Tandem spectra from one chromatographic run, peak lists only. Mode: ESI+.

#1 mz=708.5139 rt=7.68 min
strong (>30%): 708.5105 663.4563
medium (5-30%): 607.3886 551.3336 495.2661 184.0747
weak (<5%): 495.3002 667.2264 439.2155 383.1281 395.3015 667.2596 663.4948 551.3885 383.1542 495.2326 551.3658

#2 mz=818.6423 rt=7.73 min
strong (>30%): 783.6530 801.6627 818.6452 621.5985
medium (5-30%): 603.5886 633.5768 760.5789 620.5930
weak (<5%): 264.2682 602.5826 591.5849 731.5750 265.2708 639.6078 184.0731 605.6075 782.6465 800.6730 590.5756

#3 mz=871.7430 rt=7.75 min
strong (>30%): 813.6819 686.6135
medium (5-30%): 184.0723 808.6586 788.6001 826.6742 788.6312
weak (<5%): 646.6119 687.6198 685.6137 730.5819 628.6205 826.6317 628.5905 264.2705 784.6830 783.6683 616.6097 573.4885 603.5919 339.2817

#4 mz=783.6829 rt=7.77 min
strong (>30%): 603.5891 621.6000 264.2682
medium (5-30%): 265.2709 602.5843 605.6025 591.5896 620.5963 252.2679
weak (<5%): 604.5989 282.2777 642.5876 253.2716 356.3526 357.3535 590.5854 781.1520 283.2832 391.3112

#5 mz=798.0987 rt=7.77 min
strong (>30%): 779.6550 617.6028
medium (5-30%): 262.2493 599.5925 263.2549 780.6580 616.5973 657.5668
weak (<5%): 603.5826 598.5858 602.5870 591.6036 783.6240 605.6046 635.6098 780.6799 280.2652 264.2646 798.0885 618.6264 184.0727 621.6104 265.2740 590.5972 603.5981 783.6630 636.6326 601.6201 599.6370 591.5849 587.5913

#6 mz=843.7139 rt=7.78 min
strong (>30%): 808.6645 826.6752 646.6084
medium (5-30%): 628.5996 264.2676
weak (<5%): 664.6209 616.6050 630.6168 783.5087 184.0726

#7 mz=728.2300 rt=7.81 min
strong (>30%): 339.2901 390.2759 587.5416
medium (5-30%): 337.2782 462.2804 587.5125
weak (<5%): 462.2986 710.5892 265.2613 392.2944 135.1172 339.3201 462.3199 419.2562

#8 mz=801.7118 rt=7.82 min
strong (>30%): 783.6532 621.5999
medium (5-30%): 603.5899 264.2686 184.0733 620.5956 602.5845 265.2721 591.5886
weak (<5%): 639.6110 605.6034 782.6533 252.2671 590.5876

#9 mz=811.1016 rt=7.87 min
strong (>30%): 792.6685 630.6171 264.2685
medium (5-30%): 793.6721 612.6067 648.6276 631.6202
weak (<5%): 282.2789 614.6202 252.2679 600.6072 613.6094 265.2715 649.6294

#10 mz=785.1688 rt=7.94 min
strong (>30%): 766.6541 604.6010 767.6579 264.2682
medium (5-30%): 605.6045 586.5887 622.6106 587.5918
weak (<5%): 265.2716 282.2782 623.6138 252.2678 588.6085 574.5908 340.3533

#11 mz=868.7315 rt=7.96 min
strong (>30%): 868.7313
medium (5-30%): 792.6696 630.6173 810.6796
weak (<5%): 59.0630 612.6053 264.2680 648.6251 865.9584 184.0730 683.5908

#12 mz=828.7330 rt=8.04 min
strong (>30%): 666.6384 648.6277
medium (5-30%): 810.6780 811.6838 630.6158 793.6689 184.0730
weak (<5%): 631.6201 310.3109 356.3513

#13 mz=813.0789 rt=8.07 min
strong (>30%): 650.6431 632.6326
medium (5-30%): 794.6797 284.2951 651.6492 184.0736 614.6216
weak (<5%): 633.6385 266.2845 302.3060 366.3737 262.2531 631.6234 263.2572 753.5961 630.6192

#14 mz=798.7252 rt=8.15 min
strong (>30%): 780.6678 618.6161
medium (5-30%): 600.6069 264.2683 636.6277
weak (<5%): 282.2800 602.6227 588.6073 252.2689 354.3719 778.1762

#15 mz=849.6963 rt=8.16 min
strong (>30%): 790.6061 791.6320 666.6135 832.7023
medium (5-30%): 664.6220 670.6523 184.0724 662.6161 669.6585 663.6210 842.6797
weak (<5%): 814.7033

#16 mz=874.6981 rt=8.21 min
strong (>30%): 689.6414 816.6461
medium (5-30%): 184.0725
weak (<5%): 811.6793 829.6941 575.5007 649.6325

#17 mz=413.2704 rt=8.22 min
strong (>30%): 413.2656 325.3289
medium (5-30%): 396.3915 301.1438 324.3256
weak (<5%): 396.4131 339.3341 72.0909

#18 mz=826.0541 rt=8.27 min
strong (>30%): 807.6890 645.6308
medium (5-30%): 627.6300 262.2511 263.2571 644.6344 630.6235
weak (<5%): 664.6581 646.6535 184.0730 264.2673 663.6588 766.6014 276.2624 626.6105 808.6877 685.6254 629.6409 632.6166 615.6170 648.6351 663.6348 810.6634 629.6612 250.2525 280.2605 618.6120 265.2732 663.6189 252.2661

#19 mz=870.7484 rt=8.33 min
strong (>30%): 870.7398 794.6849
medium (5-30%): 632.6331 812.6960 184.0729
weak (<5%): 614.6199 59.0633 264.2681 650.6400 867.9619 185.0755 685.6126

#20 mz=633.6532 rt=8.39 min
strong (>30%): 264.2684 265.2717 615.6236
medium (5-30%): 282.2771 283.2829 252.2668 603.6265 253.2709
weak (<5%): 369.3908 368.3900 631.6138

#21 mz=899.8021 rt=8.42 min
strong (>30%): 899.7927 794.6858 841.7081
medium (5-30%): 812.6957 632.6328 839.6859
weak (<5%): 184.0731 714.6565 614.6182 88.1125 264.2682 650.6287 839.6467 602.6251 650.6506 714.6320 816.6108 816.7119 882.7397 602.5043 865.6160 842.6794 780.6138

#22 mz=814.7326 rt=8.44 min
strong (>30%): 796.6898 634.6413 652.6563
medium (5-30%): 633.6342 184.0728 616.6280 264.2680 265.2716 632.6319
weak (<5%): 615.6212 266.2753 795.6852 651.6475 614.6211 794.6850 618.6441 673.6094 604.6294 185.0761 284.2923 283.2814

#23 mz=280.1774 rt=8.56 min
strong (>30%): 149.0235 150.0266
medium (5-30%): 206.0891 205.0868
weak (<5%): 121.0291 122.0315 93.0345

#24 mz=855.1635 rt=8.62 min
strong (>30%): 713.6422 855.1682 844.6761
medium (5-30%): 714.6448 839.6923 817.7060 184.0735 845.6812
weak (<5%): 838.7004 816.6813 838.6711 780.6095 840.7067 807.5941 656.6406 712.6203 842.6625 781.6283 836.7028 815.6930 843.6577 837.6805 838.6296 842.6918 796.6018 796.6332 506.3910 711.6097 843.7001 816.7097 815.7188 265.2637 427.4002 375.3514 847.7104 836.6594

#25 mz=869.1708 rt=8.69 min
strong (>30%): 866.6586 844.6787 867.6636 869.1758 845.6808 184.0734 809.5906 685.5980
medium (5-30%): 684.5991 808.5980 663.6209 146.9816 709.6048 810.5975 833.6098 834.6033 683.6041 807.6104
weak (<5%): 865.8834 661.6157 807.5728 683.5778 686.6056 710.6030

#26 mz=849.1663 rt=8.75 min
strong (>30%): 849.1597 184.0747
medium (5-30%): 575.5090 185.0759 663.6091 845.6694 186.0786 844.6903 662.6202 663.6384 846.6767 187.0788 577.5198
weak (<5%): 549.5036 790.6467 830.7083 504.3476 829.6772 675.6368 661.6199 791.5948 292.3061 549.4758 678.9896 661.5967 790.6619

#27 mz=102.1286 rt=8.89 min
strong (>30%): 60.0473 102.1277
medium (5-30%): 60.0838
weak (<5%): 58.0676 74.0979 84.0831 57.0721 61.0668

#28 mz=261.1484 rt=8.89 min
strong (>30%): 98.9762
medium (5-30%): 139.9988 243.1726 162.1375 99.9785 160.0349

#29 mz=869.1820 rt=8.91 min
strong (>30%): 184.0723 869.1732 845.6813 867.6650 866.6522 844.6745 685.6016 683.5959
medium (5-30%): 809.5970 844.6511 866.6946 709.6034 807.5746 663.6243 808.6106 846.7007 844.7094 146.9783 825.5717 809.6273 685.6278 826.5662 684.5680 661.6255 866.8873 207.9961 728.6552 689.6304 809.5700 605.3517 684.5901
weak (<5%): 811.6531 808.5719 807.6370 688.6763 684.6301

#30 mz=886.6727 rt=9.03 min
strong (>30%): 689.6426 425.3987 339.2888 707.6516
medium (5-30%): 868.7419 184.0729
weak (<5%): 869.7094 880.6756 706.6998 828.6807 688.6798 185.0758 883.8997

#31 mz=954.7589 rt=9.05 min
strong (>30%): 896.7079 954.7595
weak (<5%): 894.6934 184.0734

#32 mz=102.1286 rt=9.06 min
strong (>30%): 60.0472 102.1278
medium (5-30%): 60.0834
weak (<5%): 58.0673 84.0812 74.0976 57.0726 61.0683 72.0824

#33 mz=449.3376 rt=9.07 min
strong (>30%): 449.3415 59.0636
medium (5-30%): 321.2226 368.3448
weak (<5%): 322.2061 367.3297 322.2276

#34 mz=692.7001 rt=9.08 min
strong (>30%): 577.5183
medium (5-30%): 692.7009 413.2705 414.2773
weak (<5%): 301.1365 414.2657 347.1797 59.0627 302.1340 302.1441

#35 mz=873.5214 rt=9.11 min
strong (>30%): 184.0725 185.0750
medium (5-30%): 870.9259 124.9996
weak (<5%): 609.4689 608.4603

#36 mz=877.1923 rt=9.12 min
strong (>30%): 873.7092 184.0733 872.7103 691.6534 858.6948 877.1993
medium (5-30%): 185.0759 186.0786 859.6970 577.5193 874.7252 689.6382 690.6486 836.6038 711.6132 603.5278
weak (<5%): 835.6479 859.7416

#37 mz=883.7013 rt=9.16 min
strong (>30%): 872.7082
medium (5-30%): 883.6951 835.6135 184.0725 711.6266
weak (<5%): 873.7120 689.6419

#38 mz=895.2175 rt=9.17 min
strong (>30%): 835.6170 711.6246 836.6174
medium (5-30%): 689.6407 712.6235 146.9814 690.6472
weak (<5%): 891.8312

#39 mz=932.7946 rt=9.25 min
strong (>30%): 874.7169
medium (5-30%): 873.7116 184.0733
weak (<5%): 894.6954 185.0753

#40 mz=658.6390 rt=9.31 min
strong (>30%): 640.6295 658.6470
medium (5-30%): 360.3531

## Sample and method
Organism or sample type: Mus musculus
Material: sciatic nerve
Strain: C57BL/6
Time: 24 weeks of age
Treatment: high-fat diet plus streptozotocin, diet reversed to control
Study: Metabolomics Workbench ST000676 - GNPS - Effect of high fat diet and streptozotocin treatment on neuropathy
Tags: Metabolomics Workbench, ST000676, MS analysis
